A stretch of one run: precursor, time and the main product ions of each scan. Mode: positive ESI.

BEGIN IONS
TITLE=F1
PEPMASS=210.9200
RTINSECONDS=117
191.989 100
183.067 50
177.003 43
190.981 41
189.897 37
166.053 28
148.928 22
184.084 21
181.120 19
127.022 16
178.084 15
END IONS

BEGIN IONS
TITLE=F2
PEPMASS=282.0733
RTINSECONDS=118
258.040 100
265.178 37
247.257 30
263.181 18
259.010 17
135.084 13
137.064 12
177.077 11
262.885 10
121.141 9
163.144 9
260.706 8
261.907 7
261.291 7
264.825 7
241.837 6
275.875 6
266.097 6
END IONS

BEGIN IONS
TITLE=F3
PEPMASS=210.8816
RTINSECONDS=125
191.841 100
191.083 46
149.061 41
109.084 27
150.991 26
195.834 25
142.053 25
183.116 24
175.803 20
190.160 19
165.190 15
192.988 14
111.138 14
END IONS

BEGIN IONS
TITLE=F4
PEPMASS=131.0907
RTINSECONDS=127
113.857 100
111.896 34
114.057 26
111.043 7
END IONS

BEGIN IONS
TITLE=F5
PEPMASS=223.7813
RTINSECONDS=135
178.098 100
200.898 56
119.019 28
204.981 19
165.015 19
203.934 16
194.022 13
204.079 12
195.045 12
176.053 11
207.991 11
180.913 11
210.928 8
219.972 8
150.146 7
181.991 7
206.024 7
END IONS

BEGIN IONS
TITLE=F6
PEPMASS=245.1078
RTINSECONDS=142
120.073 100
217.056 70
228.054 21
165.059 16
227.064 15
214.987 13
130.021 11
181.097 11
201.081 8
234.090 8
216.189 8
131.047 8
153.012 7
212.011 7
186.180 6
147.167 6
199.869 5
172.116 5
END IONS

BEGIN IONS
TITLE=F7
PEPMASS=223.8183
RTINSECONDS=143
178.074 100
165.011 82
196.086 38
203.925 24
200.099 24
145.147 24
208.943 20
119.144 17
220.147 16
201.014 14
206.012 14
221.964 13
END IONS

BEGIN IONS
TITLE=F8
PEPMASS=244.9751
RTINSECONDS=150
120.050 100
217.090 83
215.072 23
165.068 18
227.063 15
225.138 14
228.013 14
226.007 12
239.834 12
181.033 11
172.987 10
196.969 9
186.186 9
219.977 9
209.039 7
125.098 7
135.115 7
153.967 7
END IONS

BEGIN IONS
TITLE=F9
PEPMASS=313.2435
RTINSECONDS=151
294.942 100
172.143 100
252.000 81
297.094 74
195.063 68
269.130 67
294.032 63
257.133 59
308.825 56
194.117 55
123.079 54
296.085 53
293.246 50
296.697 48
253.876 46
271.012 45
292.976 44
270.790 43
END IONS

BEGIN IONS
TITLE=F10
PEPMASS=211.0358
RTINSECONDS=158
191.909 100
155.124 53
183.142 45
181.959 32
148.982 31
208.084 24
192.991 23
206.928 21
180.919 20
163.899 19
190.966 19
132.022 18
208.924 17
193.121 16
193.928 16
181.150 15
152.178 14
END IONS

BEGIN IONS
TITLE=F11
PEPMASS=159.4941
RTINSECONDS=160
114.929 100
141.956 88
140.956 56
139.940 20
138.148 18
128.998 14
133.980 9
114.073 8
END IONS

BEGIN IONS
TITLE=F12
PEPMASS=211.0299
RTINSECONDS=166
191.896 100
181.088 84
193.040 69
183.136 65
181.958 30
187.927 28
109.052 27
167.083 25
185.928 24
209.123 24
133.053 24
118.926 20
175.898 19
END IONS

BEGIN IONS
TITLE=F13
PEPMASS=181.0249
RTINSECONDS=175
161.037 100
159.011 38
121.033 25
161.888 20
120.021 14
125.015 13
167.991 12
150.834 11
155.934 11
179.084 10
170.993 10
137.928 9
END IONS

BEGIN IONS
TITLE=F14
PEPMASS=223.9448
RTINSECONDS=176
178.090 100
203.998 31
200.821 20
119.074 14
204.900 14
165.016 12
180.978 11
148.991 10
179.053 9
206.042 9
162.019 9
199.959 8
179.929 8
205.126 8
192.990 7
128.084 7
END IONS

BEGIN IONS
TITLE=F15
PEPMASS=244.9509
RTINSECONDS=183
217.162 100
120.063 71
165.019 42
225.037 22
102.050 19
214.842 18
227.956 18
131.040 17
204.147 16
215.227 13
186.156 12
225.817 12
169.148 11
213.833 11
243.023 10
121.018 9
219.770 9
227.222 8
END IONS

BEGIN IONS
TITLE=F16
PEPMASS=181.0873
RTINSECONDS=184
137.053 100
161.203 98
163.151 95
160.821 89
162.091 88
155.883 88
159.897 53
176.982 42
128.084 28
163.862 28
136.012 24
END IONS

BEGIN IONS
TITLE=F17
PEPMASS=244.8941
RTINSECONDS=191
217.068 100
120.075 93
165.042 60
215.060 54
225.021 24
225.940 21
228.169 21
131.094 19
186.143 19
165.994 17
102.133 15
219.876 12
184.102 12
172.978 12
200.984 12
200.029 12
203.046 11
212.089 10
END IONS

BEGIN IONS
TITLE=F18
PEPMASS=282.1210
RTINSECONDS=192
258.011 100
259.001 16
247.221 15
265.223 14
253.934 9
261.992 8
209.985 7
259.988 7
263.131 6
252.956 5
163.145 5
236.971 4
220.977 4
191.168 4
238.990 4
256.849 3
135.042 3
238.065 3
END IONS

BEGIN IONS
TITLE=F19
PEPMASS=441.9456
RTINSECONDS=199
424.000 100
424.983 29
405.996 15
406.976 6
422.003 5
425.998 5
423.010 3
377.983 1
407.963 1
END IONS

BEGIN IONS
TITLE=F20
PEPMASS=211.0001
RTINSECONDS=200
181.076 100
191.028 28
191.854 8
192.046 6
193.166 6
183.219 6
183.027 5
139.174 5
181.975 5
155.031 4
153.056 4
166.970 4
209.116 4
END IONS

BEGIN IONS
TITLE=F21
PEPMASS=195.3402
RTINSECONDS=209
176.983 100
175.852 79
149.128 47
164.983 45
163.012 25
167.112 22
177.230 22
174.897 19
154.147 19
END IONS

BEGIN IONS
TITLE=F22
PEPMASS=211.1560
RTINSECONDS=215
183.017 100
113.078 81
111.115 78
191.924 77
181.142 76
208.993 66
164.970 65
190.963 64
167.022 51
178.053 47
145.867 46
138.022 42
183.931 40
193.131 37
136.928 36
152.881 35
181.928 32
127.015 32
END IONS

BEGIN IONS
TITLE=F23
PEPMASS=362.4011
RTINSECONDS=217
345.120 100
343.051 95
344.030 87
250.042 69
332.062 44
360.338 42
321.244 40
239.047 40
297.085 39
315.982 37
284.169 36
259.897 36
335.124 34
341.756 34
302.957 34
331.047 33
325.053 32
327.204 31
END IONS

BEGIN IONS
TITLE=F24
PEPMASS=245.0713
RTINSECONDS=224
120.072 100
217.099 99
227.107 82
225.047 76
226.005 66
227.889 35
165.027 29
210.983 27
172.956 23
214.981 22
186.114 22
228.028 22
199.996 17
242.960 16
182.896 15
180.956 14
213.889 14
189.053 13
END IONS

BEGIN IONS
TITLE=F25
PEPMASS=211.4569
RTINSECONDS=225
191.800 100
193.096 96
181.070 90
186.959 85
135.987 79
166.181 77
192.065 76
209.948 71
155.950 63
178.992 62
165.990 41
END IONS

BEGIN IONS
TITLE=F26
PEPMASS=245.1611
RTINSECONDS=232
129.039 100
217.075 65
120.022 61
227.053 41
165.054 37
200.058 33
225.009 27
215.089 22
128.001 22
172.936 21
233.961 19
240.928 18
195.210 13
227.808 13
202.053 12
141.959 12
186.155 11
197.187 9
END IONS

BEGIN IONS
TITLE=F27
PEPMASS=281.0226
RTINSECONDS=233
261.007 100
258.029 49
261.997 27
263.029 10
238.080 4
250.940 4
258.947 4
204.977 3
278.893 3
234.996 3
255.886 2
275.924 2
247.209 2
137.093 2
135.051 2
272.309 2
276.788 2
234.054 2
END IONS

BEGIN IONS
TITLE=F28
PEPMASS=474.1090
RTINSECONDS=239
429.967 100
430.987 68
431.839 32
431.528 30
432.516 27
450.020 24
435.377 20
386.975 19
449.115 18
433.071 18
432.156 18
434.354 16
438.266 16
439.501 15
447.924 15
442.875 14
435.857 12
411.954 11
END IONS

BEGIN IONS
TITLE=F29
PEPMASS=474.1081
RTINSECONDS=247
417.026 100
428.042 91
455.141 73
430.078 68
432.053 45
431.106 44
429.025 41
418.002 40
410.007 30
454.118 28
413.040 26
456.044 23
458.036 21
457.039 20
452.351 17
433.096 16
449.327 15
351.009 15
END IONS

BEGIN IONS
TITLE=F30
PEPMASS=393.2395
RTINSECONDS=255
300.055 100
375.112 73
374.108 60
361.083 34
216.040 33
373.139 27
348.135 18
350.942 17
356.040 16
376.140 16
362.063 15
301.088 12
277.929 11
347.019 11
333.031 11
379.085 10
359.103 9
345.035 9
END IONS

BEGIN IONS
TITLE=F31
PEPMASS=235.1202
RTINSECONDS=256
191.010 100
215.007 57
119.111 33
216.999 31
215.946 22
192.069 16
121.053 16
187.897 15
204.980 14
175.084 11
217.187 11
130.022 10
189.116 10
176.835 9
188.874 9
187.016 9
153.084 8
120.053 7
END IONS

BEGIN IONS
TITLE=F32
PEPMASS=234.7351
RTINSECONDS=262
217.000 100
205.047 78
190.986 68
215.057 33
216.074 32
206.041 20
161.083 19
175.115 17
173.009 16
192.983 15
201.018 14
190.149 14
151.011 9
204.049 9
213.980 8
159.021 8
187.016 7
177.042 6
END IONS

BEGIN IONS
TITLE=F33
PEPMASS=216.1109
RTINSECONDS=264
182.128 100
141.075 89
158.133 48
124.030 36
111.074 35
130.019 30
184.083 26
128.052 15
140.086 13
126.085 12
124.167 11
107.112 9
113.079 8
108.015 7
180.179 7
191.928 7
197.028 7
187.173 6
END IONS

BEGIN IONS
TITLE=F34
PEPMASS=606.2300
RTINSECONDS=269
517.994 100
561.959 91
518.995 46
562.942 27
489.982 19
490.140 6
545.112 6
520.080 5
588.957 5
491.024 5
544.051 5
534.011 4
563.251 4
564.009 4
492.096 3
516.015 3
517.061 3
535.084 3
END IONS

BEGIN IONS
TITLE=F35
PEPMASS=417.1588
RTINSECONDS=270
375.950 100
393.917 35
395.956 32
394.457 26
395.150 25
394.148 17
377.004 15
397.929 15
394.694 11
397.180 11
396.207 11
396.409 9
387.125 9
396.918 8
398.254 8
331.031 7
329.929 7
393.283 7
END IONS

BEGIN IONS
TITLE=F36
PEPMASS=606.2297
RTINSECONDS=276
518.056 100
561.948 78
518.988 24
587.976 21
562.939 21
586.913 17
545.036 17
490.017 17
588.902 16
560.953 14
519.982 11
588.225 10
590.043 10
587.184 10
587.738 10
568.956 9
586.165 8
563.923 8
END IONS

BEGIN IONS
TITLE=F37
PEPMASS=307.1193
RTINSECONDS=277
218.995 100
261.017 80
217.056 29
289.032 27
287.043 24
245.046 24
279.054 20
242.997 14
191.048 14
220.037 12
247.039 10
290.001 9
262.033 7
287.922 7
263.107 7
291.003 5
248.982 4
215.085 4
END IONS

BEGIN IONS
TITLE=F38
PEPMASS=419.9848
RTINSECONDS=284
401.107 100
402.124 44
371.127 15
387.072 12
355.089 11
249.100 9
217.034 8
218.113 7
403.030 6
184.032 5
372.153 5
384.103 4
369.090 4
388.052 4
167.082 4
248.065 3
219.191 3
370.036 3
END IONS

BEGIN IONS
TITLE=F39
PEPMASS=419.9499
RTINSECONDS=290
401.117 100
402.173 39
403.146 22
367.058 20
391.129 10
249.088 10
400.055 8
359.057 8
376.072 8
371.104 8
384.107 7
360.968 7
377.049 6
217.005 6
387.078 6
397.467 6
303.159 6
383.182 6
END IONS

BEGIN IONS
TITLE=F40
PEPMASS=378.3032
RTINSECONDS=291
318.000 100
359.133 75
257.112 52
360.107 51
361.079 51
358.041 34
334.030 26
319.048 26
343.062 20
197.060 19
256.044 18
333.021 17
356.174 17
245.061 16
258.033 16
291.976 16
355.831 15
341.003 15
END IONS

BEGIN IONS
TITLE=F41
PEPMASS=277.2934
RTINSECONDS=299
233.015 100
257.056 33
231.030 26
259.013 26
258.089 23
203.034 16
175.040 12
234.106 12
245.050 12
216.104 10
247.133 9
215.007 8
186.042 6
274.866 5
189.976 5
169.004 5
214.005 5
120.928 4
END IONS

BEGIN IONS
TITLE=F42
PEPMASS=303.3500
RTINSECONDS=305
191.086 100
235.056 69
285.071 63
271.123 61
275.157 32
286.092 26
225.086 23
173.115 21
219.086 20
257.171 18
205.028 17
199.103 15
233.093 13
207.091 13
143.031 12
165.029 12
192.029 11
174.012 11
END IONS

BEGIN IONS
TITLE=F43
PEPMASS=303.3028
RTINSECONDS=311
235.056 100
191.069 95
271.110 93
285.099 67
275.060 46
173.056 39
225.042 36
286.088 23
259.146 22
165.069 21
149.069 21
257.111 20
253.027 16
207.059 15
199.075 14
205.112 14
163.094 14
192.035 14
END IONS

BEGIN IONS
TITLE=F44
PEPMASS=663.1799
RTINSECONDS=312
343.134 100
607.301 47
645.029 45
646.011 41
643.967 38
359.137 30
643.037 29
551.310 29
626.059 28
360.137 25
325.177 24
646.979 23
603.893 21
590.059 20
627.088 19
341.090 19
601.084 16
466.118 15
END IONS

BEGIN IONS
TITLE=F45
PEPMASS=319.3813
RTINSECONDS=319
301.096 100
179.117 16
155.018 15
302.074 15
269.132 13
223.089 12
207.049 12
257.118 10
161.093 10
189.040 8
205.058 7
153.009 4
291.118 4
246.071 4
255.135 4
283.118 3
127.016 3
133.111 3
END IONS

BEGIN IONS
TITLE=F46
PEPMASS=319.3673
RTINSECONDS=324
301.091 100
302.145 19
223.045 18
269.057 16
207.086 15
155.030 13
179.060 12
257.118 10
205.073 8
189.087 8
152.969 7
161.106 5
283.111 5
213.100 5
225.128 4
291.131 4
195.011 4
284.131 4
END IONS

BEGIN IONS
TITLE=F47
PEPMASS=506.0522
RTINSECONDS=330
346.101 100
347.088 87
487.120 50
295.146 43
348.129 19
337.180 19
323.126 15
319.089 14
488.156 13
378.086 13
345.071 12
486.139 11
338.043 10
380.055 10
339.087 9
296.145 9
349.095 8
318.020 8
END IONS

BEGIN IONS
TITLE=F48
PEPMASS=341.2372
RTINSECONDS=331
297.106 100
323.114 66
321.189 25
298.154 24
139.044 21
324.063 20
200.967 12
322.193 12
248.959 10
315.988 9
281.131 8
305.073 8
317.316 8
212.908 8
279.167 7
303.023 7
331.742 6
212.239 6
END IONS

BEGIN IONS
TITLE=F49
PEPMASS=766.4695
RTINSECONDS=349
448.119 100
392.050 27
449.102 19
446.110 7
419.165 6
393.014 2
335.980 2
447.077 2
393.252 2
389.987 2
373.964 1
END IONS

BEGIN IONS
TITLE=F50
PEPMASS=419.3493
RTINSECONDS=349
363.077 100
364.085 18
362.051 18
324.104 6
403.112 5
375.090 4
401.122 3
306.945 2
365.022 2
325.068 2
374.098 2
402.181 2
326.035 2
349.809 1
400.061 1
323.874 1
261.046 1
376.182 1
END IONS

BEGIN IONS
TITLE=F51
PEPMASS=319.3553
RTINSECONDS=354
301.082 100
302.149 18
257.102 11
154.996 9
283.105 8
194.979 7
269.071 7
161.083 6
207.053 6
255.092 5
165.078 5
133.132 5
300.043 5
181.028 4
152.966 4
223.061 4
291.112 4
189.046 4
END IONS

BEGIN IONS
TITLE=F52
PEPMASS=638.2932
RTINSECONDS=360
620.014 100
578.094 74
610.103 61
343.117 57
621.041 56
342.115 47
341.124 33
619.123 26
558.043 26
601.986 18
608.113 16
576.113 13
559.059 12
344.077 10
607.129 10
560.063 10
504.003 9
609.098 9
END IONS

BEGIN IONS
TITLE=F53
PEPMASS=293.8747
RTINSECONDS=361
275.022 100
257.036 89
147.120 33
275.997 14
258.009 14
247.024 11
129.095 8
238.991 7
105.080 6
165.095 5
229.014 4
277.052 4
192.928 4
203.137 3
145.109 3
258.946 3
274.213 3
205.022 2
END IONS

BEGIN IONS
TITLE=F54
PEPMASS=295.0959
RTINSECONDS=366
275.051 100
147.092 71
257.032 66
129.067 21
276.084 19
165.087 12
258.077 11
193.066 9
105.100 8
277.159 7
247.097 7
239.001 5
259.017 4
145.086 3
235.075 3
249.074 3
253.104 3
231.080 2
END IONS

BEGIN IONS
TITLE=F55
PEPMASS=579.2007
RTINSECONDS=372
561.009 100
497.026 63
543.006 51
562.012 31
501.047 28
515.050 27
498.055 27
221.036 20
544.059 19
525.013 17
481.073 16
501.996 16
325.005 14
516.085 12
299.018 11
507.000 8
482.074 8
500.043 8
END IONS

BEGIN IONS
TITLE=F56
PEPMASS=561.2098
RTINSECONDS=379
543.022 100
515.062 52
324.976 48
496.965 41
499.035 35
325.956 24
471.027 19
517.040 19
469.010 17
516.002 17
453.075 15
544.020 14
481.050 14
498.001 12
524.986 11
313.944 10
509.919 10
497.105 9
END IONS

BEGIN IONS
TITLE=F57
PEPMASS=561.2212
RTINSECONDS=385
543.016 100
324.967 59
515.032 58
499.039 36
544.009 33
497.032 31
515.983 28
453.104 27
498.048 23
481.004 17
471.084 16
325.974 15
524.984 14
506.976 11
517.021 9
312.986 9
545.102 9
314.014 9
END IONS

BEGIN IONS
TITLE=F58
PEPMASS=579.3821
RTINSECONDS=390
533.044 100
534.014 30
471.049 14
487.063 8
517.051 7
561.008 6
473.049 6
445.082 4
488.051 4
515.010 4
562.063 4
505.094 3
534.964 3
500.048 2
472.069 2
525.019 2
497.072 2
517.976 2
END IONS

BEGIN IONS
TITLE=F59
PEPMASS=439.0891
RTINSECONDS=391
273.024 100
419.169 61
421.073 55
379.043 45
397.059 37
405.216 35
393.094 26
403.103 25
422.056 24
420.135 23
217.024 19
273.976 19
375.122 15
401.172 13
315.040 12
380.073 11
394.984 10
398.054 10
END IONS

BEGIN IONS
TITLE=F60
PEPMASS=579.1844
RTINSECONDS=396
533.043 100
360.956 91
359.975 52
534.009 45
359.004 37
561.010 37
471.104 16
535.020 15
361.922 15
515.151 12
562.031 11
499.043 11
543.041 10
487.048 10
473.113 9
517.075 9
559.922 9
550.946 7
END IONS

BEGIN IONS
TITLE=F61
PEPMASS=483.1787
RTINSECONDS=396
465.055 100
466.026 27
439.127 11
467.095 8
440.077 3
463.930 3
259.102 3
464.167 2
END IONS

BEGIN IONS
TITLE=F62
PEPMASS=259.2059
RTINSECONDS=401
241.008 100
186.021 55
244.029 53
187.067 44
213.089 31
216.959 31
214.897 30
239.010 29
212.866 25
231.100 22
254.896 20
141.178 20
191.009 15
160.958 11
END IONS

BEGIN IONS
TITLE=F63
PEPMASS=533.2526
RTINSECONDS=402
515.025 100
497.041 71
285.008 38
471.060 37
453.061 32
516.037 29
489.103 27
498.021 18
487.059 13
454.068 11
285.961 9
472.093 9
490.112 8
517.055 8
498.979 6
312.993 5
469.031 4
488.043 3
END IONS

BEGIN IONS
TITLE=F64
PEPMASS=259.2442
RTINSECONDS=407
241.099 100
213.069 27
189.069 21
231.090 21
239.058 20
203.025 18
199.056 17
171.146 16
214.990 16
124.989 16
121.074 14
229.993 12
214.053 10
217.140 9
190.990 8
187.040 8
159.022 8
234.959 8
END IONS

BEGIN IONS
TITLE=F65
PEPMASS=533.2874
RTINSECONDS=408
515.025 100
497.037 77
516.056 40
471.049 38
453.050 36
489.051 29
285.007 28
498.043 24
472.080 12
454.075 11
487.043 10
514.074 10
469.075 9
490.036 8
516.930 8
285.931 7
313.006 5
488.022 4
END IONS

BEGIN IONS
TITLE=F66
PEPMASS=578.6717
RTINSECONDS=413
324.989 100
543.015 43
525.023 38
501.042 37
325.980 26
560.987 25
515.038 13
544.049 12
525.967 12
533.001 11
559.024 10
439.054 10
501.989 9
560.028 9
278.982 8
366.954 8
496.988 8
541.047 4
END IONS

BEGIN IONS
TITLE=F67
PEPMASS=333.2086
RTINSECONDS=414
287.094 100
315.075 55
154.997 21
288.069 21
297.104 13
313.133 11
316.084 10
269.107 7
295.107 6
225.126 5
127.033 5
251.041 4
241.043 4
220.996 3
298.103 3
187.138 3
314.224 2
253.060 2
END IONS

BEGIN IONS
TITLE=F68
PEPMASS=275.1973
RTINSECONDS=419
256.966 100
229.055 58
257.897 14
204.904 14
213.151 13
192.084 9
205.112 8
246.981 8
244.928 8
229.931 7
177.003 7
190.084 7
217.241 7
260.039 6
258.248 6
215.991 5
175.022 5
223.240 5
END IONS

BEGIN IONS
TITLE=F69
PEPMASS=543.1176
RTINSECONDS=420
525.022 100
324.971 93
501.025 41
287.000 28
525.972 25
326.028 15
526.994 13
497.053 12
273.031 11
506.989 10
515.039 10
270.995 10
499.026 9
524.017 9
502.025 8
349.942 7
279.023 6
512.951 5
END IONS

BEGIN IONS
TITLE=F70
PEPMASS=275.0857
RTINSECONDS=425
257.040 100
254.985 37
255.226 35
216.972 18
218.967 16
205.057 16
257.920 13
199.058 12
176.116 12
260.959 10
244.843 9
229.086 9
215.930 8
246.241 8
186.959 8
243.080 7
206.084 7
247.022 5
END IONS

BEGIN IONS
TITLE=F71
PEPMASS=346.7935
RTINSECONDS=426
329.177 100
327.160 35
330.154 15
201.155 14
187.117 13
311.135 12
293.172 12
177.122 9
309.180 7
328.156 7
189.149 6
312.099 6
121.127 6
145.142 5
213.177 4
202.113 4
249.081 4
299.192 4
END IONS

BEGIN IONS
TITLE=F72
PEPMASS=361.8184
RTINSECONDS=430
343.142 100
325.132 89
201.135 51
345.145 45
344.143 29
307.165 25
219.109 23
187.136 21
327.167 20
326.122 20
297.148 17
309.158 14
279.122 14
315.150 13
145.146 11
229.105 10
159.112 10
243.101 9
END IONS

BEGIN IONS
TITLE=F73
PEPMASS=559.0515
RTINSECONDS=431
541.062 100
542.055 27
307.014 27
497.042 15
323.017 15
539.049 13
530.984 12
469.088 12
513.083 12
308.034 10
515.053 9
543.063 6
257.046 6
498.115 6
470.064 5
540.059 5
285.007 5
324.008 5
END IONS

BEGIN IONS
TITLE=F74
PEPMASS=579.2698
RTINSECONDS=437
561.037 100
562.010 26
535.053 13
313.024 7
543.005 4
563.087 4
515.067 4
288.984 4
516.982 3
489.001 3
516.070 2
499.113 2
314.017 2
536.000 2
543.963 2
499.993 1
289.990 1
490.146 1
END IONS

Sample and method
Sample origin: Fungi
Acquired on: amaZon X
Study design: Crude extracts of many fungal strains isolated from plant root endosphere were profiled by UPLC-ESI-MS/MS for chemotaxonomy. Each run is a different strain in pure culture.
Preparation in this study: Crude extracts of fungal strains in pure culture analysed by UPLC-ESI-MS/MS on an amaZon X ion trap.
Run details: method: UPLC-ESI-MS/MS, amaZon X; setting: root endosphere isolate; material: crude extract of pure fungal culture
Data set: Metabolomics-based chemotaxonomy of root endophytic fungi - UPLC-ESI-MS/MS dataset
